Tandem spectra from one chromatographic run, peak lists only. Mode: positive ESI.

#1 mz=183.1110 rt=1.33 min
95.088,13 96.998,7 97.968,50 113.936,8 113.965,65 115.977,9 117.978,5 128.053,8 131.975,38 131.995,9 141.958,61 148.979,9 149.985,6 159.836,8 159.969,100 160.972,5 161.969,13 168.006,12 177.979,15

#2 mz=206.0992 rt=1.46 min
115.053,4 117.054,3 118.043,3 118.065,7 119.065,3 127.984,4 130.070,8 132.081,3 141.059,4 142.058,5 143.073,4 144.082,13 146.059,53 149.062,3 159.089,4 170.057,4 171.113,4 188.071,100 188.138,3 189.077,15 190.786,4

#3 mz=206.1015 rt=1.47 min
91.053,2 95.083,2 115.057,4 118.067,6 133.063,2 143.072,2 144.078,10 146.059,31 170.057,4 188.071,100 189.074,3 190.081,3

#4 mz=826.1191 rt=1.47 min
146.054,7 188.072,19 232.925,9 239.034,9 264.907,9 311.944,9 377.968,10 380.114,7 393.966,8 437.952,8 521.750,8 546.764,6 621.970,6 622.029,100 622.966,11 686.577,11 705.517,10 730.030,9 733.106,8 748.750,10 771.197,11 794.191,7

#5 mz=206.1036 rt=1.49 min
115.055,3 118.062,7 132.079,4 143.072,11 144.078,8 146.059,41 147.070,4 159.092,7 160.081,4 170.060,4 170.969,2 177.953,2 186.001,2 188.019,2 188.070,100 189.031,2 189.072,10 203.089,3

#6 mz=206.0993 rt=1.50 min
117.071,3 118.066,10 119.070,2 132.078,4 142.064,7 143.072,7 144.048,5 144.081,10 146.060,50 155.058,2 159.089,9 169.029,2 170.057,6 188.020,3 188.072,100 189.023,2 189.073,17 190.073,4

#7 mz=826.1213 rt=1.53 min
146.059,12 188.068,55 190.075,10 203.048,11 205.098,19 243.071,10 258.918,8 455.979,7 474.983,7 477.996,9 485.927,8 530.294,15 540.003,11 566.164,8 622.025,100 623.032,53 624.018,7 627.453,11 645.885,9 662.410,7 683.715,7 780.941,6

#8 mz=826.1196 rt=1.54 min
85.030,6 118.067,7 125.987,5 188.071,31 205.095,28 209.080,6 227.083,5 235.006,6 273.192,8 289.001,5 391.976,5 540.002,7 606.091,5 622.028,100 622.972,6 624.028,7 643.963,5 644.144,6 686.208,7 739.050,5 749.943,5 823.972,6

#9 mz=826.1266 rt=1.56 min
130.068,8 188.070,27 189.072,5 200.088,5 205.098,28 206.082,5 246.917,5 261.973,8 285.953,5 400.314,5 455.985,6 540.010,14 559.158,5 617.419,5 618.936,5 622.032,100 623.034,32 643.418,6 696.641,7 704.113,5 719.087,7 747.027,5

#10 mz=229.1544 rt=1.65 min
86.095,70 87.097,6 116.069,100 116.953,4 117.064,6 123.094,8 135.079,7 141.960,14 152.044,7 163.944,4 181.945,6 187.007,7 188.932,6 204.973,22 208.959,5 211.050,10 213.140,6 223.895,5 229.156,72

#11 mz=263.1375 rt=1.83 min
133.085,6 154.940,6 157.006,10 168.951,8 179.069,9 184.983,6 193.067,10 246.085,7 250.943,8 261.131,100 263.134,63

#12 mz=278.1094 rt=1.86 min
78.010,28 122.055,15 137.964,16 143.990,19 181.034,13 199.084,22 207.038,16 215.113,22 218.072,12 243.120,21 245.082,13 249.940,11 251.084,18 256.078,25 259.118,45 267.973,15 274.892,23 276.111,100 278.108,47

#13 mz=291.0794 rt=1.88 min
177.042,9 181.015,3 195.049,4 196.958,4 197.118,5 199.007,4 221.062,3 227.005,5 233.072,3 238.175,3 239.744,4 241.016,4 241.121,4 255.025,3 256.987,4 265.091,8 269.105,4 271.055,5 274.165,3 289.089,100

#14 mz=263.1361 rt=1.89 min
151.092,2 234.954,2 245.097,3 261.131,100 263.134,29

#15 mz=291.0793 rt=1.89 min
128.075,5 151.029,11 155.122,4 161.180,4 163.044,5 163.999,4 164.075,5 201.979,4 202.162,4 203.103,5 205.014,4 213.042,6 221.042,4 227.139,6 231.078,5 244.088,6 247.085,9 248.042,6 249.039,5 288.207,7 289.090,89 291.079,100

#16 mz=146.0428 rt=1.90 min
104.007,17 119.009,23 121.965,29 126.044,67 129.041,15 129.105,18 133.016,26 135.050,36 139.043,20 142.043,20 146.042,100

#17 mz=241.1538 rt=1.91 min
89.058,100 90.062,73 91.057,8 110.064,10 128.101,12 133.086,65 134.088,49 135.095,8 137.047,9 152.099,15 178.118,24 183.105,9 190.065,8 195.129,17 196.115,8 205.133,7 221.017,9 222.128,9 223.120,11 223.142,7 239.148,24 241.152,24

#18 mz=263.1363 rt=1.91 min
131.003,3 140.980,2 191.042,2 261.130,100 263.134,24

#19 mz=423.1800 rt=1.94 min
133.065,6 145.065,5 169.140,8 187.145,5 192.064,5 195.023,8 240.012,7 257.112,6 261.127,18 277.099,6 292.073,6 292.106,6 308.135,9 318.068,10 331.184,5 331.218,9 350.026,10 374.155,8 375.232,5 408.078,6 421.121,14 423.185,100

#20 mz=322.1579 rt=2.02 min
84.081,6 118.061,5 124.036,6 137.058,5 159.019,6 182.089,3 190.080,4 219.149,5 227.015,4 234.072,7 247.074,5 247.141,3 252.080,3 256.137,5 259.021,7 277.096,6 290.040,4 303.094,5 303.142,100 304.139,8 305.142,4

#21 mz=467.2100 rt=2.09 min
135.113,6 145.005,8 149.096,7 177.120,6 217.133,9 228.150,7 243.095,7 261.131,12 292.083,7 302.186,9 305.155,29 307.088,11 343.177,7 385.314,7 393.050,7 398.266,8 414.507,6 459.694,9 464.201,11 465.176,11 465.229,12 467.214,100

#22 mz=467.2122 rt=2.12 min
151.003,4 170.121,5 195.067,5 197.019,4 217.116,5 229.126,6 240.062,4 256.107,4 263.147,4 278.082,4 292.120,5 305.157,18 306.073,5 306.166,4 324.383,4 351.005,7 405.098,5 446.679,4 464.205,7 465.100,5 465.140,14 467.209,100

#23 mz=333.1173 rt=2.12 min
86.093,7 128.073,7 147.072,7 162.115,8 173.078,8 174.110,8 189.128,7 196.081,7 203.090,7 231.087,7 249.163,9 253.125,8 271.050,8 291.101,7 295.136,9 300.058,8 307.134,7 315.139,7 316.160,7 323.138,8 331.105,10 333.118,100

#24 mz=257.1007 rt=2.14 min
139.052,6 172.961,6 195.058,9 195.144,9 199.050,8 208.882,5 211.105,6 213.066,5 230.238,5 231.112,6 236.011,6 239.147,7 247.050,6 257.101,100

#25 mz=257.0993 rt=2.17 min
116.070,8 126.090,9 161.089,6 187.070,6 197.100,6 198.120,6 203.021,5 217.095,6 241.043,6 257.098,100

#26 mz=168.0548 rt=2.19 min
84.960,13 95.066,3 100.029,2 100.967,2 100.993,2 102.971,3 125.985,4 126.044,12 134.022,3 135.047,6 139.053,23 142.038,2 143.998,8 145.017,3 146.037,5 146.117,4 147.038,3 148.057,10 154.055,2 158.970,2 162.008,8 168.054,100

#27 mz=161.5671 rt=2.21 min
100.989,5 104.031,7 113.038,15 119.001,11 122.040,10 126.045,76 135.046,9 137.990,7 138.040,7 139.052,100 139.979,9 141.051,8 145.018,15 146.026,10 148.058,55 149.057,11

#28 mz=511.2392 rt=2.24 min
210.101,4 211.104,3 237.113,4 257.085,3 277.996,4 282.922,4 283.135,5 284.116,3 293.118,4 307.136,3 337.052,4 344.397,4 349.184,7 366.168,5 391.880,3 394.107,4 394.208,3 438.264,3 459.417,3 508.228,8 509.233,6 511.238,100

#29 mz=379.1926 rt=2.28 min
116.071,6 207.050,6 212.064,7 218.242,11 224.029,8 226.964,6 227.190,5 228.090,8 231.072,5 240.155,7 260.139,6 304.140,6 311.046,9 331.877,7 336.126,8 338.194,6 344.179,6 348.179,9 370.709,6 377.113,8 377.147,24 379.191,100

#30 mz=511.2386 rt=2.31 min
157.097,1 184.071,2 235.153,2 239.089,2 286.814,2 298.966,2 308.275,2 320.047,1 327.200,3 349.186,8 350.173,1 369.062,2 373.727,2 408.176,2 429.124,2 448.211,1 464.499,1 508.186,2 509.019,2 509.117,3 509.168,36 511.238,100

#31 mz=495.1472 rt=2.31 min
110.069,7 111.047,11 151.077,6 174.973,6 177.980,7 278.816,7 303.071,8 326.107,6 331.168,8 336.096,6 337.187,8 375.191,11 402.065,7 433.093,9 439.479,7 443.138,8 446.530,7 470.181,6 471.539,8 487.706,6 492.217,6 495.145,100

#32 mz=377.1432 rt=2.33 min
86.096,6 88.037,6 116.074,7 182.132,7 210.104,8 212.911,4 239.054,5 248.078,4 254.101,5 257.030,6 275.105,14 279.121,5 308.152,7 353.168,6 358.132,5 358.663,6 359.041,4 359.099,10 360.090,5 369.171,8 375.210,4 377.141,100

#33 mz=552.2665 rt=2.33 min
86.092,22 165.990,20 178.078,20 184.075,23 224.048,30 224.979,26 238.033,21 243.983,28 275.004,26 277.115,20 288.179,21 308.177,24 349.182,100 399.224,25 402.184,21 418.184,23 451.260,24 509.147,32 515.112,27 526.925,22 537.152,22 550.155,24

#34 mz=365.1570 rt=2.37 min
305.157,15 363.163,100 365.160,18

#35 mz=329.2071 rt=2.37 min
87.043,2 89.059,90 90.063,7 107.070,4 133.085,100 134.089,10 151.096,2 177.112,36 178.116,5 221.137,7 239.150,7 283.174,7 284.182,2 327.201,93 329.208,2

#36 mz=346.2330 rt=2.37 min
89.059,39 90.063,2 133.086,47 134.089,5 177.112,19 178.115,2 183.078,6 221.137,4 239.149,4 283.173,3 327.201,100 328.205,30 329.208,6 344.227,4

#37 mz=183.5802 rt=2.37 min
104.031,5 113.963,10 117.045,5 117.979,4 119.000,4 126.042,16 127.046,5 135.047,13 138.998,5 139.053,24 141.958,8 145.013,10 147.058,5 148.059,17 151.052,6 153.076,6 159.967,16 161.065,100 163.026,23 163.064,4 175.029,4 181.037,15

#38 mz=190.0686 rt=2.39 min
88.988,2 89.057,3 113.032,4 113.960,3 117.040,10 120.947,2 126.044,13 133.017,4 135.050,6 139.052,15 139.988,2 140.055,2 143.000,2 148.057,5 161.064,29 166.979,2 167.970,2 168.057,7 175.031,2 177.035,2 181.037,6 190.068,100

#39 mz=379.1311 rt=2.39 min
129.110,2 147.119,3 161.098,3 177.045,2 189.043,3 207.051,3 221.067,2 232.865,2 233.066,3 234.081,2 251.083,2 273.090,2 277.100,6 278.099,2 319.139,14 320.147,2 320.840,2 321.122,6 357.011,2 377.082,3 377.143,58 379.130,100

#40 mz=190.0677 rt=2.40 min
113.093,2 117.041,3 120.024,3 120.103,3 126.026,3 126.045,3 130.046,2 135.050,5 139.051,6 147.044,3 148.056,11 152.056,2 161.064,30 163.024,4 164.030,2 167.975,2 168.055,5 175.076,1 179.002,3 181.038,2 187.028,2 190.067,100

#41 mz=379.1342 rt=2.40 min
251.080,5 277.099,6 319.137,17 377.077,2 377.143,100 379.132,38

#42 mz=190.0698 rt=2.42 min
113.964,20 129.058,17 134.062,16 135.047,19 139.052,22 146.068,17 148.058,21 149.964,15 150.076,19 160.066,17 161.047,17 161.065,100 168.056,18 173.088,17 174.977,27

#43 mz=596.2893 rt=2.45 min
156.111,7 192.114,6 212.107,6 229.121,5 265.036,7 279.111,8 382.181,5 386.064,10 386.188,7 393.231,7 394.202,5 400.187,5 412.122,7 465.969,6 476.235,6 558.106,9 566.019,7 581.251,10 582.246,6 594.339,17 594.775,7 596.287,100

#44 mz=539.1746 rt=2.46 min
89.058,6 115.075,4 167.009,3 193.103,3 213.131,4 245.071,4 310.170,4 315.024,3 349.013,5 377.136,4 384.743,4 399.180,4 417.114,4 419.220,6 432.105,5 437.244,4 453.339,4 466.144,3 501.209,4 524.247,3 536.249,3 539.177,100

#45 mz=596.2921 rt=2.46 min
153.036,20 162.080,31 173.144,23 199.084,22 211.042,24 214.104,21 310.094,20 310.178,50 380.153,22 415.259,44 416.254,27 437.237,59 453.197,20 475.101,21 481.224,24 495.974,22 516.243,20 521.306,27 532.268,20 575.582,20 594.345,22 596.288,100

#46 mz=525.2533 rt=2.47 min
117.069,3 126.053,3 154.101,3 161.129,4 167.073,3 179.110,3 190.109,4 192.050,3 206.090,3 220.111,3 224.123,3 268.163,3 269.139,4 295.914,3 374.963,3 378.159,4 393.204,10 395.073,3 428.233,3 437.243,4 470.216,4 525.250,100

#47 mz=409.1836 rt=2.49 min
363.160,2 407.111,3 407.190,100 409.184,69

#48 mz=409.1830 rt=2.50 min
349.187,11 407.190,100 409.184,78

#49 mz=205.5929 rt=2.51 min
89.059,6 91.964,6 100.989,7 104.031,8 126.042,8 126.961,6 135.046,7 139.051,17 140.068,5 142.998,5 145.015,22 148.055,12 150.027,6 161.065,73 162.070,8 163.029,20 174.072,8 181.033,12 183.078,100 184.083,6 187.027,7 189.046,11

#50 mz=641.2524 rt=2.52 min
89.059,20 90.062,2 133.085,28 156.012,10 177.111,10 221.138,3 271.031,13 272.038,2 371.228,100 372.232,18

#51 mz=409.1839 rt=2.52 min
349.184,12 407.188,100 409.186,11

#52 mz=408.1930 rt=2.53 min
349.184,55 350.188,7 408.193,100

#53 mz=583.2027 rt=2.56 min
83.049,5 127.008,5 153.031,4 156.013,6 171.061,4 191.174,4 193.007,4 203.099,4 239.087,6 244.921,5 337.161,6 384.194,4 423.051,5 423.182,4 438.032,5 442.998,7 463.254,12 481.270,7 483.269,11 515.078,4 567.261,6 583.200,100

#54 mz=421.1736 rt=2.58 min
97.101,3 132.954,3 134.105,2 179.119,2 183.142,2 207.050,2 222.094,3 223.067,3 252.105,2 273.196,3 275.108,2 305.152,4 313.141,2 341.133,5 351.203,3 359.205,3 363.168,7 385.133,2 391.194,5 393.200,3 419.238,3 421.168,100

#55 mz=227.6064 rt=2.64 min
79.080,4 100.991,4 126.045,11 130.134,3 133.086,3 135.050,4 145.017,14 148.054,7 161.067,37 163.028,29 164.029,3 181.033,8 183.078,53 187.030,5 189.045,18 196.081,4 201.082,4 205.090,100 206.096,10 207.055,32 208.060,5 225.063,8

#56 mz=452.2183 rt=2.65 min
393.211,60 394.213,10 452.219,100

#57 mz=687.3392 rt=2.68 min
79.052,1 207.825,1 271.149,1 318.092,1 403.006,1 439.020,1 481.264,1 482.269,1 488.026,1 491.144,1 502.602,1 504.313,1 505.309,1 525.285,12 526.290,2 527.288,1 528.304,1 552.507,1 684.341,25 685.270,2 685.348,9 687.341,100

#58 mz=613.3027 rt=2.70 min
133.082,2 140.088,2 151.066,2 271.046,2 284.100,2 317.035,3 317.059,2 399.040,3 481.263,8 482.275,2 525.298,3 526.295,3 529.711,3 533.068,2 553.296,3 559.029,2 565.261,3 593.285,5 610.275,3 610.362,3 611.310,3 613.302,100

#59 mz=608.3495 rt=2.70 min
89.057,47 115.075,14 133.090,17 135.019,22 161.034,14 177.111,20 185.090,15 240.111,18 270.149,26 278.075,16 353.094,16 457.237,16 458.305,14 459.281,94 460.289,15 481.261,28 488.001,16 588.338,17 593.304,18 604.836,19 605.329,25 608.348,100

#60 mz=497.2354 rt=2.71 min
451.212,2 495.166,2 495.242,82 497.236,100

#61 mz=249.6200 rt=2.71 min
89.060,5 107.083,5 116.002,5 139.048,9 145.019,14 148.057,5 161.064,36 163.028,36 164.118,5 174.071,6 181.038,9 183.077,48 189.044,24 196.083,20 200.210,5 205.092,54 207.053,37 208.060,6 225.070,8 227.105,100 231.055,9 233.070,37

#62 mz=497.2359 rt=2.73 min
495.242,88 497.238,100

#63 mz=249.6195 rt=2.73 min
118.994,5 139.056,13 145.017,11 152.061,10 161.013,5 161.065,35 162.068,4 163.029,22 174.072,7 181.039,6 183.077,31 189.041,12 196.088,9 205.037,4 205.092,46 207.054,37 208.057,6 218.102,4 225.066,10 227.105,100 233.070,33 234.072,5

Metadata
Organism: Homo sapiens
Mass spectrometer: maXis impact HD
Study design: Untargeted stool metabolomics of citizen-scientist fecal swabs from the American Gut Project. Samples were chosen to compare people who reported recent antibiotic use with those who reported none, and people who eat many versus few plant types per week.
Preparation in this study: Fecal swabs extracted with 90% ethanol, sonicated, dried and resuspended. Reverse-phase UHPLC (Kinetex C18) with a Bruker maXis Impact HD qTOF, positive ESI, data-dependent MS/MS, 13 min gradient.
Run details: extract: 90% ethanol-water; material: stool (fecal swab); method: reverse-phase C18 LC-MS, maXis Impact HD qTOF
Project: American Gut Phase 1 - Metabolomics
Tags: human, stool, fecal, metabolome
Repository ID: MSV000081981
